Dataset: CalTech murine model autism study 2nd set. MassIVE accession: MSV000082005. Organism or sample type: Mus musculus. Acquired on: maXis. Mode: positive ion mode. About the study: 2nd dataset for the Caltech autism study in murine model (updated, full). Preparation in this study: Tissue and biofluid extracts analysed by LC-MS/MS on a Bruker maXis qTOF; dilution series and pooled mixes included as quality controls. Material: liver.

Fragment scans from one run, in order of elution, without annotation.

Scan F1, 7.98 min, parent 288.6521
strong (>30%): 81.0692 113.1322 124.1217 151.0172 155.0000 155.0393 169.0052 184.0808 199.9711 210.9731 231.0711 232.0763 237.2192 241.1007 252.1005 254.9493 256.2277 287.1349
medium (5-30%): 103.8558 139.0088 149.0080 230.9343 240.0758 240.0928 267.0937 270.9781 286.9642 287.0906

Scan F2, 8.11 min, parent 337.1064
strong (>30%): 337.1065
medium (5-30%): 81.0672 109.1017 123.0129 149.0121 149.0611 150.0541 152.8975 163.1473 165.0862 175.1342 182.0364 208.9678 221.0454 228.9372 244.1213 249.1890 254.1151 259.1131 262.9121 277.1810 278.9927 297.3147 313.0915 317.1635 319.2761 324.1637 332.2278

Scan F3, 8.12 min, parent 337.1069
strong (>30%): 337.1069
medium (5-30%): 85.1006 89.0580 125.1299 149.0104 153.0615 163.1466 206.1188 207.0978 211.0921 220.9089 222.0900 247.0401 258.0402 262.9138 275.1542 277.1815 279.1093 280.1302 293.2171 299.2209 301.0705 317.2130 319.2182 335.2293
weak (<5%): 198.9964 210.1191 244.9064

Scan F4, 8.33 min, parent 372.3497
strong (>30%): 270.2811 372.3532
medium (5-30%): 81.0730 129.0924 130.0625 136.0606 166.8592 169.0864 191.0169 220.9050 269.0747 269.1987 270.2446 271.2926 280.9608 286.2686 300.0806 312.3361 337.1996
weak (<5%): 161.0041 262.0842 281.1787 283.2384 305.9475 326.6768 334.8968 337.1145 338.8453

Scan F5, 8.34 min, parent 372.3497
strong (>30%): 372.3447
medium (5-30%): 95.0196 129.0919 130.0974 131.0075 164.9265 214.1735 227.1088 240.9514 255.9938 257.0184 263.0313 270.2807 317.1076 332.0713 370.1120 370.3214
weak (<5%): 203.0516 271.2924 293.9307 315.7194 332.2387 333.0016 346.1955 351.3134 356.2507 357.0412 370.1487

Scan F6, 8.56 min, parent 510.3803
strong (>30%): 270.2805 510.3793
medium (5-30%): 271.2843 272.2834 339.2894 507.3802
weak (<5%): 117.0941 124.8709 139.1124 175.0297 195.8707 201.0357 201.9835 226.2546 245.2655 267.1308 268.0260 271.2500 271.9106 298.3216 315.2272 316.2849 366.2113 373.1727 418.2087 418.6853 420.2180 481.4772

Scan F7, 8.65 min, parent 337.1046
strong (>30%): 335.2177 337.1069
medium (5-30%): 113.9749 125.0253 151.0064 151.0941 163.1455 167.0157 169.0847 173.1320 175.1142 187.1436 201.9381 206.9675 221.1115 223.0349 234.0965 234.9499 239.0535 260.9990 261.2231 263.1099 267.2148 271.0905 279.2331 301.0110 310.9113 335.2543

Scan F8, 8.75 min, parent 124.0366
strong (>30%): 95.0837 96.0480

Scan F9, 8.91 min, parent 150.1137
strong (>30%): 150.1126
medium (5-30%): 83.0171 126.9711 132.0954
weak (<5%): 102.9426

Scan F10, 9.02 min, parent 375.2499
strong (>30%): 375.2499
medium (5-30%): 85.0288 131.0859 140.0006 174.1097 185.0617 195.0206 212.9263 226.9507 278.0146 284.2716 298.6846 304.1295 315.1529 318.9670 336.2610 373.2265
weak (<5%): 139.0176 238.8976 247.9414 292.9032 328.1300

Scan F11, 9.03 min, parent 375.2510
strong (>30%): 375.2505
medium (5-30%): 107.0832 117.9974 119.0830 122.9127 188.0108 189.1614 190.8368 209.1154 249.1239 263.2236 275.0966 282.1582 298.9417 302.9350 306.9193 311.2803 314.0540 331.9857 347.1325 353.1737 353.2551 353.8302 373.2251

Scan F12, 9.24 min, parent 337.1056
strong (>30%): 337.1017
medium (5-30%): 113.0497 170.0175 172.9918 179.0893 183.0661 185.8785 190.9022 193.9176 225.1616 242.9053 251.2769 254.9556 257.1169 268.1532 280.0635 297.1199 301.1802 315.1667 325.8691 332.9256 335.1356 335.2090 335.2519
weak (<5%): 289.0098

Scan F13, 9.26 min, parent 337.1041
strong (>30%): 337.1060
medium (5-30%): 131.0047 132.9767 145.0829 147.0092 154.0008 157.9801 165.0685 165.1292 181.0295 184.8701 190.9981 192.9079 192.9967 200.9825 209.0617 210.9823 211.0031 241.0451 242.8475 254.0904 263.2355 273.1054 277.2003 281.1837 315.1695 335.1251 335.2175

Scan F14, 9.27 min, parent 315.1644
strong (>30%): 315.1627
medium (5-30%): 105.0347 135.0776 147.0481 149.0577 163.0436 169.9770 170.0146 183.1165 203.0672 252.0980 254.2491 261.0855 268.0978 271.9501 272.8610 273.1232 277.1042 277.2200 278.2967 283.1108 287.9916 313.1441
weak (<5%): 209.0132 217.0610 271.1278 272.3203

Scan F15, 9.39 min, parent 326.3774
strong (>30%): 326.3756
medium (5-30%): 95.0837 107.0489 145.1051 149.1324 164.0542 186.2213 206.1134 213.1923 222.9251 231.8573 236.8789 242.1503 252.1724 279.9042 282.3135 283.2885 286.9062 302.8886 303.9181 312.1091 324.2472
weak (<5%): 130.8865 249.9088 311.2345 314.0859

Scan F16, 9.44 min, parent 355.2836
strong (>30%): 355.2815
medium (5-30%): 225.0567 312.2732 331.3064 353.2858
weak (<5%): 103.0716 114.0783 184.1777 217.1971 235.2018 239.1654 263.0461 309.0470 315.8278 326.2772 334.9128 338.1002 339.3324 349.3155 353.2394

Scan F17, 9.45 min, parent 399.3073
strong (>30%): 399.3091
medium (5-30%): 193.1077 201.0151 289.0675 310.2159
weak (<5%): 116.0526 159.1149 160.9645 171.1158 184.9542 203.0014 205.0374 215.0266 215.1445 246.0312 277.2061 293.2310 294.9951 309.9442 311.0690 311.2234 326.0634 343.9316 371.7632 388.7762 397.3065

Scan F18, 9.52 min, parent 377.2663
strong (>30%): 377.2654
medium (5-30%): 131.0818 178.0781 183.2084 191.0273 191.1915 197.1749 200.0471 203.1832 213.1658 220.9137 222.0677 235.1153 251.0551 259.2413 269.2300 289.1446 309.1764 331.2163 337.2958 352.3216 354.1978 361.2686 367.2053 375.2458 375.3082
weak (<5%): 185.8851

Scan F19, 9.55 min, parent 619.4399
strong (>30%): 619.4410
medium (5-30%): 247.9354 415.9706 456.0014 475.9914 540.0095
weak (<5%): 184.0769 228.9127 244.9207 245.9330 250.9059 250.9372 263.0129 270.1288 288.9397 311.9645 329.9485 349.9575 382.9465 393.9708 409.9968 435.0876 437.2346 477.0044 478.2787 560.7941 617.1098 617.3492

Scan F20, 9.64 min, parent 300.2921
strong (>30%): 80.9517 105.0725 109.0998 117.0666 121.0962 123.1103 131.0896 149.0923 173.0959 175.0406 175.1493 185.1275 189.1678 239.1799 243.0895 243.1380 272.3023 282.2674 293.9182 300.2878
medium (5-30%): 79.0548 83.0194 147.1167 161.0951 165.0947 211.0149 257.2751 263.9834

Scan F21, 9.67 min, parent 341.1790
strong (>30%): 341.1791
medium (5-30%): 89.0596 119.0900 125.1183 144.0580 161.0334 175.1530 176.1139 187.0446 189.1609 224.0728 233.1476 249.0240 260.9880 263.0904 266.9476 275.2518 299.2759 339.1095 339.2464
weak (<5%): 113.0943 164.9180 178.0620 197.0787 236.8910 260.8811 301.8982 339.0625

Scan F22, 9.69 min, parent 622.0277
strong (>30%): 622.0292
medium (5-30%): 341.1809
weak (<5%): 96.9198 154.0717 172.1007 204.0659 225.0021 243.9445 244.9217 245.9421 247.9259 261.2238 269.9304 287.9436 311.9402 322.2718 331.9512 351.9604 359.1887 393.9660 413.9777 415.9651 455.9837 475.9896 477.9924 540.0064 558.0292 619.4388

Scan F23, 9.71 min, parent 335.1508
strong (>30%): 140.9878 174.9845 225.0360 317.1856 333.1509
medium (5-30%): 76.0483 115.0371 130.9998 139.1060 150.9782 150.9981 167.0094 193.0238 195.0423 197.0209 203.0247 213.0314 215.0215 225.8191 243.0518 254.2566 258.0301 265.0108 267.1016 273.1914 289.1454 294.1682 314.6832

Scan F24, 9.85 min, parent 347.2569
strong (>30%): 347.2581
medium (5-30%): 93.0681 121.1003 125.9946 149.0136 149.0590 151.0319 157.0484 214.9574 223.8680 251.0282 259.9151 278.2484 281.0336 305.8554

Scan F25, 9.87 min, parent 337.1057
strong (>30%): 337.1054
medium (5-30%): 82.9454 139.1090 207.0166 207.0573 219.0700 227.0221 229.1985 233.0653 249.9550 251.8497 261.1505 263.0215 292.1238 294.8993 303.9240 313.8788 331.8842 335.2508 335.2832

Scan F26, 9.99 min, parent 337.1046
strong (>30%): 337.1038
medium (5-30%): 97.0981 134.9992 161.0387 210.1217 211.1502 264.9479 288.9041 288.9306 295.2883 295.8029 306.3781 309.9723 312.8541 315.0828 329.2105 329.8867 335.1903 335.2255
weak (<5%): 80.9454 193.8824 214.9268 242.8466 283.1993 283.2643 289.1316 312.0714 324.8972

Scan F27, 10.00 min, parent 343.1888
strong (>30%): 343.1913
medium (5-30%): 97.1015 141.0198 151.0670 155.9760 163.0739 198.8797 214.0927 216.9280 232.1054 264.8639 266.9161 266.9445 293.9694 299.2535 304.9626 323.9799 329.1942 341.0802 341.2367 341.2683
weak (<5%): 217.0405 302.8277

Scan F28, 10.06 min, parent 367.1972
strong (>30%): 367.1946
medium (5-30%): 161.1348 175.0432 184.0730 277.1289 309.1471 329.2453 365.1281
weak (<5%): 95.0869 115.0523 139.0314 155.0381 159.0518 165.0591 177.0264 177.1662 181.0718 197.1138 203.1784 215.0606 215.0883 216.1889 219.0553 225.0953 228.1086 232.2671 253.0551 319.0172

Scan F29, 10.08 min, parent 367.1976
strong (>30%): 367.1990
medium (5-30%): 93.0696 119.0849 125.1302 133.0385 172.9139 187.0449 199.1518 237.0822 237.8754 329.2599 334.3041 347.3653 365.1318
weak (<5%): 81.0721 98.9717 135.0849 165.0728 168.9437 179.1738 200.0122 221.0773 237.0436 270.2166 303.1224 341.2117

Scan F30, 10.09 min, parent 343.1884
strong (>30%): 343.1879
medium (5-30%): 83.0831 115.9616 120.0299 236.9389 246.9887 256.9541 282.2780 302.0298 321.3311 341.2174
weak (<5%): 341.2753
